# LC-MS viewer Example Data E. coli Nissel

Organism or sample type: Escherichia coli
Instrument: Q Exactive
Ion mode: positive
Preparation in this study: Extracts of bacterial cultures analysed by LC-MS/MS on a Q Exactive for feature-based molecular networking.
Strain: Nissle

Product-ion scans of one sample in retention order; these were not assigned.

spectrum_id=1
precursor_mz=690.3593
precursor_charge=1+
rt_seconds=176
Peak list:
88.039 / 0.047
102.895 / 0.049
104.052 / 0.044
113.072 / 0.039
156.854 / 0.043
199.142 / 0.038
203.121 / 0.066
211.154 / 0.077
213.087 / 0.056
218.212 / 0.045
237.098 / 0.071
250.022 / 0.047
255.109 / 0.561
272.135 / 0.177
326.183 / 0.093
354.138 / 0.042
354.177 / 0.141
495.889 / 0.043
575.334 / 0.155
619.315 / 0.058
631.506 / 0.046
690.360 / 1.000

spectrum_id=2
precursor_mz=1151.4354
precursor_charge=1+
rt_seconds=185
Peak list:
150.053 / 0.011
181.095 / 0.091
182.079 / 0.062
210.074 / 0.019
227.100 / 0.430
251.100 / 0.079
269.111 / 0.047
311.122 / 0.037
323.084 / 0.011
337.100 / 0.035
339.116 / 0.012
341.096 / 0.055
365.095 / 0.030
383.106 / 1.000
401.117 / 0.042
587.217 / 0.973

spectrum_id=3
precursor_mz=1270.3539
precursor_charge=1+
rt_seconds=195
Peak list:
137.023 / 0.183
157.061 / 0.060
178.050 / 0.038
179.034 / 0.113
196.060 / 0.254
224.055 / 1.000
236.055 / 0.021
238.071 / 0.052
245.045 / 0.025
263.055 / 0.042
266.066 / 0.601
281.066 / 0.040
284.077 / 0.059
290.066 / 0.061
293.076 / 0.078
299.076 / 0.120
302.067 / 0.045
314.067 / 0.039
329.099 / 0.021
332.076 / 0.105
350.088 / 0.049
368.098 / 0.061
386.108 / 0.230
507.124 / 0.171
543.125 / 0.035
555.125 / 0.054
573.137 / 0.035
627.168 / 0.029

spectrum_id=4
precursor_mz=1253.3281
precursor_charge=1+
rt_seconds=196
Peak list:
137.023 / 0.246
157.061 / 0.103
178.050 / 0.043
179.034 / 0.140
196.060 / 0.389
220.060 / 0.032
224.055 / 1.000
236.055 / 0.028
238.071 / 0.047
263.054 / 0.058
266.066 / 0.726
281.066 / 0.040
284.076 / 0.047
290.066 / 0.085
293.077 / 0.095
299.076 / 0.121
302.065 / 0.050
314.065 / 0.037
320.074 / 0.032
332.077 / 0.144
350.087 / 0.056
368.097 / 0.069
371.107 / 0.032
386.108 / 0.268
437.120 / 0.024
507.123 / 0.115
543.120 / 0.034
555.126 / 0.046

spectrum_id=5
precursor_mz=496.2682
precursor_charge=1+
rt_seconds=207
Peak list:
86.097 / 0.015
169.133 / 0.009
183.149 / 0.049
187.108 / 0.035
197.128 / 0.009
211.105 / 0.009
211.144 / 0.057
268.127 / 0.008
278.185 / 0.036
282.142 / 0.012
286.177 / 0.010
292.198 / 0.008
306.179 / 0.009
310.214 / 0.021
322.210 / 0.013
324.190 / 0.058
349.221 / 0.080
368.216 / 0.014
377.215 / 0.009
393.247 / 0.050
395.227 / 0.109
417.209 / 0.010
421.244 / 0.009
425.234 / 0.010
439.253 / 0.034
452.248 / 0.255
478.265 / 0.009
496.274 / 1.000

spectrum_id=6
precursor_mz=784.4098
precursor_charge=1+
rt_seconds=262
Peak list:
86.096 / 0.234
132.102 / 0.121
183.149 / 1.000
185.092 / 0.273
196.061 / 0.063
211.144 / 0.396
213.087 / 0.791
243.133 / 0.064
310.141 / 0.214
326.171 / 0.128
340.188 / 0.264
343.662 / 0.053
395.230 / 0.109
423.223 / 0.163
503.602 / 0.062
552.261 / 0.141
572.326 / 0.246
653.316 / 0.086
684.405 / 0.062
766.393 / 0.093
784.412 / 0.382

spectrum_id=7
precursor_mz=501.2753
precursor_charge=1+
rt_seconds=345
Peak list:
75.889 / 0.034
86.097 / 0.090
94.062 / 0.032
104.053 / 0.097
123.041 / 0.042
138.844 / 0.036
183.149 / 0.298
211.144 / 0.184
229.101 / 0.056
245.187 / 0.086
257.095 / 1.000
342.186 / 0.085
342.238 / 0.171
359.374 / 0.037
370.179 / 0.091
407.731 / 0.039

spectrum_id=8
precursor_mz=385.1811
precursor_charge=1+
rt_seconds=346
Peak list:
123.042 / 0.284
137.057 / 0.168
174.118 / 0.031
177.088 / 0.029
179.068 / 0.083
179.104 / 0.040
181.084 / 0.074
195.100 / 0.029
197.079 / 0.140
237.110 / 0.146
251.124 / 0.037
255.120 / 0.039
269.130 / 0.058
299.242 / 0.033
311.148 / 0.074
311.184 / 0.035
325.119 / 0.036
385.178 / 1.000

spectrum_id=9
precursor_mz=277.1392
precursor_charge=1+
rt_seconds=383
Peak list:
81.070 / 0.025
84.960 / 0.076
88.997 / 0.599
104.992 / 0.157
212.946 / 0.154
217.117 / 0.034
230.957 / 0.130
235.128 / 0.052
238.783 / 0.022
259.129 / 0.034
277.139 / 1.000

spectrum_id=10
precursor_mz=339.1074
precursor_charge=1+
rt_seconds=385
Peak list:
121.062 / 0.082
123.042 / 0.196
124.952 / 1.000
137.057 / 0.317
142.963 / 0.376
166.963 / 0.215
168.979 / 0.605
173.909 / 0.047
179.068 / 0.083
182.994 / 0.049
184.973 / 0.230
193.084 / 0.060
195.136 / 0.169
209.079 / 0.495
237.109 / 0.068
253.072 / 0.172
265.103 / 0.117
279.089 / 0.167
297.098 / 0.133
339.110 / 0.176

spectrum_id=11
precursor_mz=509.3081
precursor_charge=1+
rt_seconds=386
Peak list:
88.997 / 0.200
104.992 / 0.109
177.087 / 0.026
197.134 / 0.023
265.784 / 0.027
274.310 / 0.024
275.145 / 0.026
277.139 / 1.000
288.118 / 0.026

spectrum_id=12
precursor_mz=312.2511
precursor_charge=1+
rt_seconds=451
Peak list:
96.042 / 0.045
112.037 / 0.022
143.055 / 0.088
144.063 / 1.000
220.204 / 0.045
267.217 / 0.247
268.225 / 0.173
312.251 / 0.179
